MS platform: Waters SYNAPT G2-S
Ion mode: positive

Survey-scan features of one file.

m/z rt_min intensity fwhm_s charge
120.642 13.55 3.6e2 9 -
115.847 13.57 5.6e2 10 -
115.345 13.57 5.6e2 31 -
115.466 13.57 5.4e2 4 -
182.657 13.57 4.0e2 8 -
115.409 13.59 6.0e2 15 -
182.607 13.61 7.2e2 4 -
115.338 13.61 7.0e2 10 -
182.104 13.61 4.9e2 9 -
115.706 13.61 4.9e2 19 -
182.666 13.61 4.0e2 10 -
118.301 13.61 3.7e2 11 -
115.330 13.61 3.7e2 11 -
115.932 13.62 7.8e2 6 -
182.714 13.62 5.8e2 9 -
182.645 13.62 5.0e2 7 -
182.733 13.62 4.1e2 8 -
182.829 13.64 4.7e2 18 -
115.902 13.64 4.2e2 13 -
115.863 13.64 4.1e2 10 -
115.617 13.66 6.5e2 8 -
115.396 13.66 5.4e2 16 -
115.827 13.66 4.2e2 10 -
115.643 13.67 6.3e2 9 -
117.102 13.67 4.2e2 34 -
115.649 13.69 4.7e2 18 -
115.818 13.69 3.9e2 10 -
283.128 13.79 6.3e2 20 -
313.140 13.79 4.8e2 22 -
236.149 13.82 8.6e2 16 -
385.145 13.82 4.4e2 12 -
315.083 13.84 7.4e2 27 -
255.133 13.86 3.7e2 27 -
313.137 13.86 3.7e2 14 -
212.237 13.86 3.6e2 25 -
254.102 13.87 1.5e3 24 1
401.120 13.87 5.8e2 29 -
760.214 13.91 9.7e2 13 1
256.117 13.91 3.7e2 10 -
138.055 13.93 3.9e2 9 -
171.149 13.94 1.8e3 62 -
156.065 13.94 4.3e2 13 -
835.231 13.96 5.3e2 16 -
758.219 13.98 1.6e3 24 1
306.305 13.98 4.1e2 26 -
126.055 14.02 9.8e2 27 -
836.235 14.02 3.8e2 12 1
515.536 14.09 8.7e2 21 -
610.179 14.11 5.0e2 9 -
684.205 14.18 9.5e2 11 -
833.226 14.18 3.7e2 8 -
156.065 14.25 5.0e2 18 -
834.240 14.31 3.6e2 8 -
835.233 14.45 4.7e2 6 1
760.218 14.46 9.4e2 49 -
486.498 14.56 6.5e2 8 -
611.180 14.58 5.7e2 23 -
550.626 14.61 1.4e3 36 1
751.230 14.61 4.1e2 22 -
536.160 14.68 3.7e2 23 -
711.210 14.70 3.6e2 10 -
171.149 14.73 9.3e2 16 -
833.239 14.77 6.8e2 34 -
710.203 14.77 5.6e2 51 -
761.217 14.81 5.4e2 8 -
610.191 14.85 6.0e2 10 -
760.227 14.95 6.6e2 11 -
610.182 14.97 1.2e3 82 -
551.631 15.03 4.0e2 14 -
758.219 15.17 1.5e3 62 -
686.199 15.17 1.1e3 13 -
833.238 15.20 7.5e2 15 -
612.181 15.20 5.2e2 45 -
685.201 15.25 1.2e3 96 -
832.239 15.25 8.4e2 39 -
687.198 15.25 6.0e2 16 -
459.478 15.27 3.8e2 7 1
835.233 15.29 3.7e2 8 -
208.169 15.37 6.7e2 30 -
536.164 15.38 4.8e2 45 -
760.215 15.40 8.4e2 20 -
459.473 15.42 4.7e2 25 -
550.630 15.43 4.4e2 10 -
761.223 15.47 4.3e2 16 -
687.196 15.49 4.7e2 14 -
751.237 15.50 4.4e2 5 -
684.200 15.52 1.9e3 103 -
611.183 15.52 7.4e2 91 -
710.203 15.52 6.6e2 17 -
686.200 15.54 1.1e3 30 -
834.230 15.54 4.8e2 11 -
833.228 15.54 3.8e2 8 -
833.239 15.55 6.2e2 28 -
760.218 15.70 7.9e2 23 -
176.875 15.74 5.8e2 65 -
612.180 15.75 5.7e2 60 -
761.221 15.75 4.3e2 12 -
182.190 15.77 4.3e2 16 -
833.246 15.79 3.9e2 15 -
306.305 15.81 3.9e2 20 -
687.206 15.82 3.8e2 13 -
268.299 15.84 4.9e2 74 -
832.249 15.95 4.2e2 6 -
362.368 15.99 7.3e2 24 -
710.205 16.01 6.3e2 18 -
834.244 16.01 5.7e2 12 -
279.092 16.07 6.9e2 61 -
194.153 16.09 4.1e2 19 -
515.536 16.11 8.5e2 77 -
212.237 16.17 3.8e2 17 -
133.063 16.17 3.7e2 13 -
751.231 16.21 6.7e2 18 1
459.473 16.24 6.3e2 44 1
612.182 16.29 4.4e2 16 -
610.181 16.33 9.2e2 46 -
362.370 16.33 6.1e2 7 -
760.219 16.36 6.8e2 25 -
710.202 16.44 6.8e2 19 -
760.208 16.44 3.9e2 11 -
536.164 16.44 3.6e2 18 -
124.087 16.47 5.5e2 93 -
685.200 16.49 9.3e2 12 -
800.248 16.49 4.5e2 5 -
759.227 16.49 4.4e2 13 -
751.222 16.56 4.2e2 10 1
710.211 16.61 4.9e2 20 -
111.091 16.63 4.1e2 24 -
188.178 16.63 3.7e2 7 -
684.200 16.65 1.1e3 59 -
799.244 16.79 4.4e2 30 -
550.625 16.81 5.5e2 5 -
612.179 16.81 4.4e2 29 -
142.034 16.90 5.6e2 18 -
268.299 16.92 5.0e2 11 -
362.372 16.93 4.1e2 6 -
487.504 17.00 4.3e2 37 -
684.190 17.03 3.9e2 10 -
124.087 17.08 5.2e2 43 -
136.940 17.18 4.0e2 31 -
779.147 17.32 5.0e2 10 -
171.149 17.33 6.8e2 49 -
439.171 17.37 3.8e2 12 -
375.213 17.38 6.0e2 80 -
686.200 17.40 6.8e2 12 -
376.931 17.42 7.0e2 48 -
496.951 17.42 6.9e2 16 -
710.209 17.44 4.1e2 15 -
101.008 17.44 4.1e2 14 -
126.022 17.45 4.8e2 20 -
360.957 17.45 4.3e2 17 -
294.929 17.47 6.5e2 56 -
278.953 17.47 5.3e2 12 -
834.234 17.53 4.5e2 19 -
188.176 17.58 5.3e2 38 -
594.930 17.58 4.6e2 23 -
518.946 17.62 3.6e2 35 -
452.917 17.64 9.2e2 32 -
550.626 17.64 4.1e2 24 -
487.508 17.65 3.7e2 16 -
159.008 17.77 1.6e3 203 -
258.964 17.80 5.3e2 9 -
436.943 17.84 1.4e3 68 -
339.968 17.84 4.3e2 25 -
116.986 17.87 6.3e2 48 -
241.272 17.87 4.0e2 17 -
133.064 17.87 3.7e2 17 -
760.219 17.89 5.8e2 22 1
594.933 17.90 4.5e2 16 -
534.923 17.90 4.0e2 8 -
225.009 17.90 3.7e2 19 -
143.030 17.92 6.9e2 70 -
512.928 17.94 8.4e2 38 -
610.183 17.96 5.4e2 25 1
685.209 17.97 5.5e2 10 -
296.957 17.97 4.1e2 17 -
198.975 17.99 5.3e2 20 -
257.967 18.01 1.8e3 107 -
398.974 18.01 1.1e3 90 -
354.941 18.01 4.6e2 56 -
316.997 18.05 4.1e2 15 -
180.978 18.12 5.2e2 86 -
480.976 18.12 3.7e2 15 -
362.369 18.14 6.2e2 39 -
274.977 18.16 5.4e2 4 -
556.962 18.17 3.9e2 10 -
142.035 18.19 8.0e2 98 -
654.940 18.21 3.9e2 15 -
242.985 18.22 7.8e2 90 -
258.960 18.24 6.3e2 12 -
515.533 18.24 5.1e2 8 -
274.974 18.28 6.0e2 37 -
654.947 18.28 3.7e2 14 -
260.957 18.32 1.2e3 108 -
572.941 18.32 8.9e2 86 -
262.981 18.32 7.0e2 70 -
339.968 18.32 4.5e2 8 -
834.232 18.32 3.8e2 10 1
102.968 18.34 8.7e2 110 -
125.025 18.34 5.6e2 56 -
610.185 18.34 5.4e2 22 -
